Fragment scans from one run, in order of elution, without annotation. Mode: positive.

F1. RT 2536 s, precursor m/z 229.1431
54.986 12
56.997 2
67.049 5
68.955 19
70.960 3
73.050 2
79.048 3
81.104 8
83.059 7
87.988 7
91.094 3
93.102 8
95.072 15
100.023 100
100.950 3
105.057 13
107.031 11
108.007 4
109.057 13
111.049 3
114.084 11
115.047 11
119.096 16
121.116 9
123.038 3
131.035 5
133.051 16
135.143 12
145.102 9
147.084 18
149.066 4
151.035 4
159.023 18
173.111 17
187.140 7
201.160 3

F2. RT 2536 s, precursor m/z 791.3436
86.087 6
88.074 4
121.051 4
141.949 15
143.015 6
144.170 3
147.008 3
184.080 100
185.085 2
264.139 6
314.289 24
315.386 33
519.701 3
521.577 3
575.541 3
651.615 10
762.479 2
775.361 14

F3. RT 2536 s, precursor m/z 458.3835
56.997 9
71.028 5
74.086 8
97.001 6
109.025 7
121.062 4
127.145 100
132.881 5
137.146 5
139.134 5
153.171 11
163.063 7
181.052 27
189.219 6
199.078 25
203.051 60
203.912 5
284.735 5
285.126 5
299.946 5
308.286 62
308.691 5
315.248 5
323.117 5
324.092 8
328.971 4
358.662 5
360.329 4
376.107 4
387.195 9
391.293 6
402.305 11
405.220 4
412.105 9
426.168 4
427.875 4

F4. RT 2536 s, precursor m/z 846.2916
81.038 13
83.047 20
91.073 9
97.094 10
121.111 19
125.029 8
149.026 38
166.959 21
183.995 31
221.037 67
224.935 77
226.846 19
227.939 9
239.076 100
265.247 28
281.208 9
285.986 13
286.291 31
295.133 36
299.067 56
311.054 9
369.093 24
399.932 11
473.744 8
498.204 11
536.124 8
539.478 9
547.596 46
549.482 61
573.313 26
573.628 24
575.492 34
601.591 13
645.070 9
740.687 12
786.365 8

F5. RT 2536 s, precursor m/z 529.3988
59.901 3
84.925 2
85.962 6
105.116 14
109.083 2
133.022 4
147.023 3
184.114 100
185.069 30
185.827 4
199.063 2
298.084 2
301.147 2
340.092 2
355.170 3
359.852 4
369.292 29
378.166 2
390.015 3
411.883 2
418.345 2
441.340 2
453.283 4
456.214 3
467.740 3
474.535 2
477.143 2
495.365 4
496.395 2
512.358 23
513.087 4
513.472 4

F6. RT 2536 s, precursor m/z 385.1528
73.007 24
74.049 14
81.031 6
91.114 22
92.917 7
99.080 6
148.933 28
150.121 7
150.990 18
166.940 23
167.965 7
218.969 11
221.049 27
222.147 12
223.027 31
224.965 66
226.004 19
227.017 100
228.888 11
229.979 7
239.106 13
240.229 10
241.048 35
243.207 6
245.879 7
283.002 11
297.137 16
298.017 7
299.264 15
300.081 11
300.947 23
327.374 12
331.076 8
358.705 51
359.248 10
369.254 7

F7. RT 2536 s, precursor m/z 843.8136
80.988 17
85.031 7
123.122 5
162.881 4
181.914 8
183.950 90
195.042 7
205.822 10
224.908 8
229.137 4
284.781 5
291.086 4
299.303 8
325.243 4
337.073 6
349.698 4
360.344 4
373.070 5
402.308 4
472.027 4
514.400 7
521.363 9
523.487 44
564.097 10
584.677 100
604.491 4
623.788 4
640.841 7
655.184 4
673.413 5
769.641 6
784.557 6
804.669 4
807.748 9
813.141 6
826.014 6

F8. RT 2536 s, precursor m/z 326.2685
56.950 33
58.007 6
59.032 74
68.912 4
71.040 20
81.000 4
84.119 6
84.989 13
87.019 4
88.103 30
89.069 15
95.063 11
97.097 7
99.020 9
102.142 4
111.117 5
117.057 16
120.999 15
134.998 5
146.943 8
163.073 5
165.106 9
183.050 15
192.918 4
196.200 7
197.135 5
207.123 5
209.951 6
237.264 5
241.929 100
252.968 6
266.180 11
283.794 5
284.178 7
308.210 8
309.135 11

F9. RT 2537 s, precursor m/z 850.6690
71.081 4
81.027 11
83.045 8
84.115 3
85.068 5
95.104 14
96.083 5
97.062 5
98.052 3
111.117 3
121.052 4
123.139 6
124.038 3
135.133 4
137.156 4
184.102 12
239.192 5
240.203 4
264.289 3
265.211 5
266.258 3
313.319 4
314.310 3
340.360 3
549.452 11
550.561 27
551.523 41
552.560 43
553.619 39
575.573 22
576.565 73
577.583 100
578.547 20
579.569 22
604.611 4
605.555 5

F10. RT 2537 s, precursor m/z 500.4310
55.923 3
56.924 3
58.986 4
71.087 6
74.036 100
95.958 3
102.071 10
110.855 2
139.008 2
174.892 3
203.089 8
327.310 3
444.303 8

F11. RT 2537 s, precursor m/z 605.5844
66.977 40
67.995 9
69.043 30
70.005 9
71.074 28
81.077 76
83.064 59
85.020 26
93.074 17
95.090 85
96.069 42
97.127 63
106.988 15
109.122 62
110.146 15
121.003 32
122.057 15
123.112 22
123.895 14
125.042 9
127.138 10
135.098 26
136.079 15
137.142 19
139.163 10
149.019 23
153.112 11
247.132 15
248.131 16
264.102 11
265.207 31
266.264 26
267.275 12
299.280 95
346.348 100
570.594 95

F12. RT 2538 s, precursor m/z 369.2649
257.325 94
261.263 36
273.344 84
285.332 16
287.293 100
299.254 31
313.366 30
327.273 16

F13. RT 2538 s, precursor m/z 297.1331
56.899 29
69.073 15
71.018 13
72.956 24
75.024 7
80.986 32
83.089 11
93.022 11
95.100 7
97.097 21
99.053 4
111.084 18
121.059 8
123.075 8
133.140 8
139.074 4
149.136 9
153.113 4
161.010 7
167.004 4
175.067 5
181.117 5
199.053 6
213.057 8
223.189 5
225.146 46
226.133 23
227.044 100
228.803 11
229.137 12
237.215 5
261.251 5
279.181 6
280.746 6
281.190 8
282.997 26

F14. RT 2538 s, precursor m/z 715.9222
356.754 44
371.973 4
384.219 8
384.749 76
398.744 9
399.785 28
400.741 20
425.975 13
426.868 76
440.734 5
441.795 32
442.766 5
467.915 10
468.899 63
479.857 7
482.827 4
483.825 30
484.770 4
494.780 6
495.730 4
496.077 5
510.027 6
510.916 100
511.895 4
514.886 34
515.921 13
521.871 8
527.026 5
536.860 11
542.863 33
551.776 5
563.989 13
564.868 17
578.968 50
591.986 23
606.018 45

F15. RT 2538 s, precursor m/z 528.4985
86.091 6
104.111 84
183.776 7
184.080 100
185.046 2
202.077 5
284.735 2
403.405 2
452.306 2
511.500 29

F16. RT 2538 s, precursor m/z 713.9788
354.920 42
369.852 7
370.654 9
382.802 85
394.705 6
397.736 34
398.726 23
423.917 9
424.850 95
428.490 7
428.916 7
439.714 49
465.989 16
466.944 89
470.930 13
477.700 8
481.872 38
483.036 8
498.462 6
507.941 7
508.910 100
509.494 7
512.852 62
513.774 16
519.991 11
524.923 6
534.925 6
536.071 10
540.916 41
545.966 7
547.860 7
561.792 19
563.033 18
576.981 62
590.006 21
604.014 52

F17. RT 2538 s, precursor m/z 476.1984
72.993 18
81.048 21
83.091 22
88.092 30
111.153 16
124.936 14
142.076 100
149.041 39
167.078 22
184.144 15
202.130 27
221.968 18
223.057 25
224.005 20
225.063 44
226.082 17
226.950 34
239.158 32
240.001 28
241.021 21
241.941 29
283.000 14
284.289 16
284.855 21
286.782 15
296.140 20
296.924 32
298.009 27
300.059 41
300.960 49
301.988 36
356.044 29
370.312 19
371.221 16
372.067 57
379.096 15

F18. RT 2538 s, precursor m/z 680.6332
88.979 5
125.103 4
175.151 4
183.906 3
184.217 5
209.014 5
337.292 4
360.976 7
365.183 4
369.305 8
370.722 4
388.075 9
430.795 10
431.144 4
436.207 3
439.153 10
440.371 4
471.853 3
472.758 14
495.149 48
495.541 16
514.782 11
529.921 6
549.062 5
551.355 100
556.791 15
557.162 7
568.877 3
607.349 53
607.660 21
609.401 6
644.608 9
645.375 4
662.129 3
662.511 20
663.434 30

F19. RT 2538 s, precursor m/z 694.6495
356.121 5
356.652 12
384.793 37
398.678 6
399.842 8
400.660 8
413.921 4
426.783 40
440.884 6
441.846 16
455.777 7
468.805 30
469.239 17
482.977 5
483.889 16
484.351 8
484.928 5
485.562 5
497.300 5
497.875 6
510.500 5
510.911 45
514.813 6
524.934 4
525.936 33
551.753 6
553.011 100
553.617 8
557.891 6
584.638 4
584.942 14
585.262 13
588.814 6
606.923 4
634.793 11
641.607 5

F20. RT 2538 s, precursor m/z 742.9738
184.066 82
186.128 8
213.269 8
299.938 9
355.731 10
360.210 9
398.716 24
399.734 15
411.990 11
440.867 35
453.745 53
454.298 13
467.953 10
468.492 20
468.971 33
482.960 13
483.578 18
495.005 11
495.917 50
502.853 10
510.726 56
513.485 16
513.849 12
524.698 11
525.198 32
536.772 18
537.898 94
538.418 12
561.062 15
577.748 17
598.829 10
616.822 9
619.864 100
620.261 14
622.709 9
700.968 10

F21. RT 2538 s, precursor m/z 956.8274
95.019 5
100.113 100
109.143 4
218.227 3
252.267 3
262.155 2
264.301 4
287.120 3
320.744 5
337.174 4
359.264 2
367.414 3
368.834 2
385.178 3
426.476 3
526.237 2
531.323 3
563.782 3
575.890 2
578.763 2
579.224 3
604.523 7
621.759 3
625.572 4
653.547 3
655.333 2
671.776 3
674.552 6
675.200 2
699.573 2
714.339 3
714.880 2
764.727 3
812.297 2
895.559 3
938.650 5

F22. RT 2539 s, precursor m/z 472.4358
57.007 26
59.920 9
74.101 9
85.040 15
88.082 18
95.125 11
102.064 100
149.002 12
176.099 11
181.167 10
202.108 19
213.070 37
225.271 14
231.205 89
261.118 10
284.946 21
302.220 20
314.682 11
335.263 25
343.325 12
355.846 12
356.335 35
356.792 85
357.986 16
359.944 14
372.456 9
374.810 19
380.370 11
384.430 12
384.941 57
386.759 9
388.698 10
401.334 11
402.718 12
454.232 14
454.790 33

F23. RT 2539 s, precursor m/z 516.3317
56.977 3
83.044 3
85.112 13
88.058 5
102.117 100
103.137 2
118.996 29
127.014 2
135.095 5
280.921 4
327.199 5
355.203 22
413.820 2
415.287 5
422.319 2
423.102 2
425.080 3
439.668 2
489.151 2
498.236 4
499.263 3

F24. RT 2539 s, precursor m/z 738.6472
70.931 6
91.023 4
97.092 3
102.042 2
122.972 3
184.060 100
185.086 20
186.082 9
259.304 2
306.065 4
365.262 2
428.183 3
452.319 2
467.439 12
485.469 4
493.659 3
494.029 3
496.311 3
508.019 2
508.766 5
511.938 3
523.588 5
535.976 9
557.420 3
568.070 3
570.541 2
581.186 2
584.904 2
599.500 31
618.113 11
677.731 2
722.771 7

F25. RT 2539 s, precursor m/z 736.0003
69.900 5
88.020 100
102.036 4
350.349 7
368.387 4
384.681 11
409.738 3
426.444 4
426.873 9
441.729 6
468.751 6
469.099 5
469.888 3
483.063 4
483.711 8
510.941 19
513.572 4
514.954 6
525.878 9
529.309 5
537.875 8
543.814 6
551.006 5
553.090 19
584.484 4
584.919 3
585.285 6
619.870 10
620.197 5
658.434 3
658.951 28
659.395 4
659.733 4
670.750 5
700.663 3
718.845 5

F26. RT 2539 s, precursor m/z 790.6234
88.100 11
142.056 88
184.005 100
185.185 22
186.065 13
607.597 2
731.598 4

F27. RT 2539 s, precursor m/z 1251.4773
145.033 15
354.660 22
355.198 25
355.828 14
382.770 19
395.763 14
398.671 18
410.866 19
411.824 15
426.834 20
453.736 34
467.884 36
468.470 14
468.912 24
494.841 17
495.805 34
509.724 13
510.698 25
517.817 29
536.013 13
536.807 27
538.015 22
551.814 12
561.811 12
562.847 14
573.953 14
577.832 12
595.004 23
614.640 14
618.594 28
619.009 47
619.611 100
619.998 74
620.951 12
653.395 12
658.026 14

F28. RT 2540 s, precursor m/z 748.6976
73.965 5
83.017 13
97.001 4
100.093 100
184.063 84
184.994 8
186.189 7
283.174 3
309.311 4
343.226 3
364.292 3
385.221 3
385.688 2
533.039 3
607.383 3
607.726 4
624.361 6
624.668 6
649.234 2
706.403 3

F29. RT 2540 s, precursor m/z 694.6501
96.939 6
326.936 8
327.273 58
369.255 11
372.761 5
385.740 16
399.897 9
400.754 18
401.880 6
416.370 6
426.691 6
428.949 9
439.114 5
442.191 6
442.825 11
444.035 7
468.738 11
469.721 11
471.329 7
484.825 14
485.773 10
511.372 7
511.938 48
512.365 9
525.754 8
526.874 52
527.388 8
527.758 10
543.979 7
553.098 6
554.092 100
558.842 11
585.989 30
635.962 15
642.638 14
677.659 8

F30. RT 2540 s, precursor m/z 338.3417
54.897 15
56.898 100
66.949 15
68.946 20
69.999 17
71.023 44
82.118 19
83.051 49
84.056 26
88.018 17
95.103 27
97.102 41
98.121 14
100.037 67
102.101 24
111.089 15
122.069 14
123.062 30
128.114 18
135.049 15
149.116 31
154.921 15
165.129 43
178.907 14
182.148 30
193.021 22
198.959 15
210.073 52
213.143 77
221.188 17
227.161 47
249.217 53
277.216 29
283.199 33
323.197 17
326.350 22

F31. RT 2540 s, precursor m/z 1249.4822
95.043 7
133.134 9
148.996 10
160.908 6
354.840 16
369.703 5
382.903 16
396.892 8
397.674 7
398.737 7
423.854 5
425.835 7
440.735 10
448.820 6
452.723 6
467.686 9
482.682 17
488.847 7
493.935 6
494.745 8
495.113 8
507.969 10
508.998 11
509.953 7
510.727 5
523.719 11
524.075 7
536.883 24
537.187 10
576.750 23
577.581 6
615.022 12
618.888 100
620.054 10
654.899 6
696.980 11

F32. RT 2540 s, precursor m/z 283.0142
57.046 3
88.024 35
142.082 100

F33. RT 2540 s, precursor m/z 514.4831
71.064 2
88.090 100
100.051 9
356.683 10
357.027 7
384.915 9
399.417 4
402.312 3
458.193 2

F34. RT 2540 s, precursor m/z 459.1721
56.987 9
91.058 18
119.093 12
123.024 8
149.014 60
150.079 26
159.001 98
166.955 66
168.098 33
169.021 9
215.939 10
220.963 46
222.078 37
225.041 75
226.106 72
226.997 17
227.811 10
238.284 8
239.100 45
239.972 82
246.171 9
280.845 9
281.980 12
289.083 8
294.872 9
295.276 8
296.090 14
298.936 42
299.793 15
300.180 62
369.296 12
370.083 13
382.349 12
383.314 100
387.172 12
425.473 8

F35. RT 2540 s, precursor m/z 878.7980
74.018 10
81.112 17
83.032 17
84.023 7
85.053 8
86.090 8
95.113 16
96.102 19
109.084 13
111.035 7
121.144 9
123.148 6
135.168 6
137.171 8
149.095 6
151.033 6
165.022 7
184.105 100
263.162 8
264.161 10
313.189 6
576.493 18
577.594 77
578.566 86
579.477 96
580.629 74
581.622 41
601.425 7
602.489 11
603.587 32
604.661 48
605.504 63
606.521 8
621.439 8
861.918 9
878.800 33

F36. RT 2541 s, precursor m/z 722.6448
74.042 100
75.016 11
75.980 6
83.019 4
85.009 4
88.103 6
102.107 19
119.084 11
123.110 10
133.108 4
146.880 11
183.852 7
202.020 6
216.245 5
243.231 4
266.197 4
269.161 11
279.176 8
285.082 4
341.327 5
350.219 4
360.942 4
361.248 30
364.261 11
370.368 6
485.261 6
493.580 7
521.424 4
533.426 7
574.272 4
578.712 11
617.760 5
634.198 4
665.416 4
681.634 10
706.969 4

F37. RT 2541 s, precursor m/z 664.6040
81.089 3
147.112 4
215.202 4
358.794 3
368.999 4
369.329 31
401.716 6
403.018 3
414.768 18
428.801 4
429.222 4
429.758 12
439.164 8
440.204 15
443.699 3
456.797 14
470.751 7
471.722 15
485.939 8
495.275 50
496.276 100
496.747 12
498.602 9
498.934 17
512.730 3
513.864 35
527.899 6
538.861 4
540.895 36
551.367 17
552.353 89
580.882 6
607.536 3
608.408 44
622.915 31
647.690 3

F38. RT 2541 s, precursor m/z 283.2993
54.959 11
88.108 38
142.012 100

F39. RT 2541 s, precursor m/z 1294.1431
111.066 6
120.958 10
133.099 5
225.080 9
503.233 16
565.539 18
671.571 100
759.034 11
924.141 9
1116.403 16

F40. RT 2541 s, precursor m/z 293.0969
54.933 5
56.990 15
58.945 13
69.091 7
70.958 8
74.024 4
79.057 3
80.953 10
82.933 5
93.030 6
96.988 4
99.073 3
100.981 100
109.048 8
122.933 96
125.164 6
131.044 4
135.037 4
139.076 4
146.987 4
148.986 37
151.169 3
153.087 3
163.170 5
164.895 4
174.942 4
177.093 6
191.071 5
193.148 7
197.066 17
233.090 4
237.167 8
250.815 8
251.262 5
257.178 7
275.147 9

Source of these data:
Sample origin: Homo sapiens
Acquired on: Orbitrap Eclipse
Method: MS/MS in quadrupole linear ion trap
Material: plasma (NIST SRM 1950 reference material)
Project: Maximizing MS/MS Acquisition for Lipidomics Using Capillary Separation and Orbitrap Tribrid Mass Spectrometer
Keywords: lipidomics, nanoLC, tribrid instrument
Accession: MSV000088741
